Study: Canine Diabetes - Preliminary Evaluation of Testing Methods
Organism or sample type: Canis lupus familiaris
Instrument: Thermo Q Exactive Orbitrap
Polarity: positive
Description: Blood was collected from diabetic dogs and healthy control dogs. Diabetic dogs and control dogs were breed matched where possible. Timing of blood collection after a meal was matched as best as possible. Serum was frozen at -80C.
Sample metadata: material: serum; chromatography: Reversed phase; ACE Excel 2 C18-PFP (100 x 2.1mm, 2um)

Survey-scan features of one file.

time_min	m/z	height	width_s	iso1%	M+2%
13.45	546.3542	9.6e6	3	31	6
13.45	81.5204	1.6e6	1	-	-
13.47	81.5204	1.9e6	3	-	-
13.54	317.6592	2.6e6	4	-	-
13.54	288.1594	2.2e6	5	30	-
13.54	306.1511	1.5e6	3	29	-
13.55	496.3388	1.1e8	3	27	5
13.55	991.6714	4.9e6	3	53	17
13.55	518.3204	4.0e6	4	29	-
13.55	296.1459	2.1e6	4	28	-
13.55	297.1460	2.3e6	5	-	-
13.57	522.3542	6.5e6	3	29	7
13.59	399.2495	6.8e6	2	21	3
13.61	81.5204	1.4e6	5	-	-
13.62	81.5204	1.6e6	3	-	-
13.63	480.3076	1.8e6	3	27	5
13.68	546.3539	1.5e6	3	32	6
13.74	522.3542	5.4e7	4	29	6
13.74	289.6403	3.1e6	5	35	-
13.74	544.3359	2.2e6	5	-	-
13.74	310.1535	2.0e6	4	34	-
13.74	280.6540	2.0e6	5	28	-
13.74	288.6403	1.7e6	5	30	-
13.82	572.3696	2.6e6	3	32	8
13.90	510.3540	2.2e6	6	28	-
13.92	303.2308	2.7e6	2	21	3
14.04	109.5217	5.0e6	90	-	-
14.08	510.3542	6.3e6	4	29	5
14.18	221.1165	2.5e6	2	14	1
14.18	294.2054	1.7e6	2	19	-
14.19	235.1685	2.4e6	3	16	1
14.23	111.5217	4.3e6	67	-	-
14.23	99.5121	2.0e6	64	-	-
14.44	524.3697	1.4e7	5	30	6
14.47	482.3230	4.7e6	3	27	5
14.50	91.5044	1.8e6	85	-	-
14.62	331.6744	2.9e6	6	37	-
14.62	320.1665	1.6e6	4	32	-
14.62	546.3514	3.8e6	5	29	6
14.62	311.1611	2.1e6	7	36	-
14.62	524.3698	1.1e8	4	29	6
14.71	279.1582	3.8e6	3	17	2
14.71	149.0229	1.5e6	3	8	-
14.74	330.3355	2.2e6	4	22	3
14.94	242.2835	2.5e8	5	18	1
14.94	782.5676	9.6e6	122	50	-
14.94	808.5827	6.6e6	90	-	-
14.95	83.0603	2.7e7	12	5	-
15.00	809.5863	3.4e6	84	-	-
15.06	91.5043	1.8e6	13	-	-
15.26	111.5217	4.4e6	67	-	-
15.44	91.5043	1.9e6	24	-	-
15.67	90.5066	5.1e6	142	-	-
15.79	369.3504	3.3e6	83	31	-
15.81	113.0163	3.4e6	143	-	-
15.93	434.2284	3.5e6	95	29	-
15.96	810.5979	6.8e6	110	49	-
15.96	806.5671	4.9e6	52	51	-
15.96	832.5826	2.9e6	48	53	-
15.96	834.5971	2.2e6	96	-	-
16.01	426.3564	1.7e6	6	28	5
16.05	112.0176	2.4e7	142	-	-
16.05	112.5192	2.3e6	142	-	-
16.05	91.5043	2.1e6	63	-	-
16.12	85.0759	1.7e6	1	-	-
16.19	85.0759	2.4e6	1	5	-
16.22	337.1659	1.8e6	4	21	38
16.34	269.2255	2.5e6	4	25	3
16.50	85.0759	2.2e6	1	-	-
16.63	758.5674	1.8e7	57	-	-
16.64	784.5826	8.3e6	63	49	-
16.68	111.0201	6.0e7	143	-	-
16.68	111.5216	4.8e6	99	-	-
16.68	91.5043	2.0e6	21	-	-
16.69	786.5918	1.5e6	65	-	-
16.70	759.5708	8.7e6	57	31	-
16.82	132.0351	2.5e6	40	-	-
16.83	338.3405	2.4e6	5	21	3
16.85	131.5333	2.3e7	90	-	-
16.85	132.5309	8.8e6	105	-	-
16.88	186.9805	2.1e6	140	-	-
16.88	184.9850	5.5e6	140	-	-
16.88	144.9818	5.3e6	58	-	-
16.88	226.0113	2.1e6	45	9	38
16.90	146.9799	2.4e6	48	-	-
16.91	105.0422	3.1e6	23	-	-
16.92	101.0708	8.7e6	23	-	-
16.99	780.5507	2.2e6	11	47	-
17.01	140.0814	1.3e7	4	6	-
17.01	117.0655	1.4e6	1	-	-
17.02	113.0707	3.9e7	3	5	-
17.03	98.0711	1.8e6	4	-	-
17.03	122.0710	1.9e6	6	-	-
17.03	163.0973	3.0e6	7	-	-
17.03	95.0602	2.3e6	6	-	-
17.03	197.1026	2.0e6	6	9	-
17.03	96.0680	1.9e6	4	5	-
17.03	192.0999	1.6e6	4	8	-
17.03	96.0555	1.5e6	6	5	3
17.04	99.0551	2.4e7	4	5	-
17.04	125.0706	9.1e6	5	7	-
17.04	126.0783	1.5e6	6	6	-
17.04	124.0866	4.0e7	4	7	-
17.05	153.0892	7.0e6	5	7	-
17.05	138.0658	1.8e6	7	-	-
17.06	121.0632	2.8e6	8	7	-
17.07	176.1051	2.3e7	7	9	-
17.07	126.0658	6.8e6	5	6	-
17.08	81.0447	2.5e7	8	5	-
17.09	84.0555	7.0e6	5	-	-
17.10	174.0895	1.4e7	6	9	-
17.10	108.0679	3.3e7	7	7	-
17.10	179.0921	1.9e7	8	8	-
17.10	107.0602	1.6e7	5	-	-
17.10	167.0922	1.1e7	5	7	-
17.10	112.0629	8.9e6	7	6	-
17.10	133.0631	8.9e6	6	6	-
17.10	202.1079	5.8e6	6	11	-
17.10	147.0787	2.3e6	5	5	-
17.10	92.0367	1.7e6	7	5	-
17.11	123.0788	3.8e7	9	6	-
17.11	82.0524	3.7e6	9	5	-
17.12	98.0473	3.4e6	7	-	-
17.13	149.0818	2.2e7	8	8	-
17.17	161.0816	2.5e7	8	8	-
17.17	94.0524	1.1e7	8	-	-
17.17	79.0290	1.4e6	8	5	-
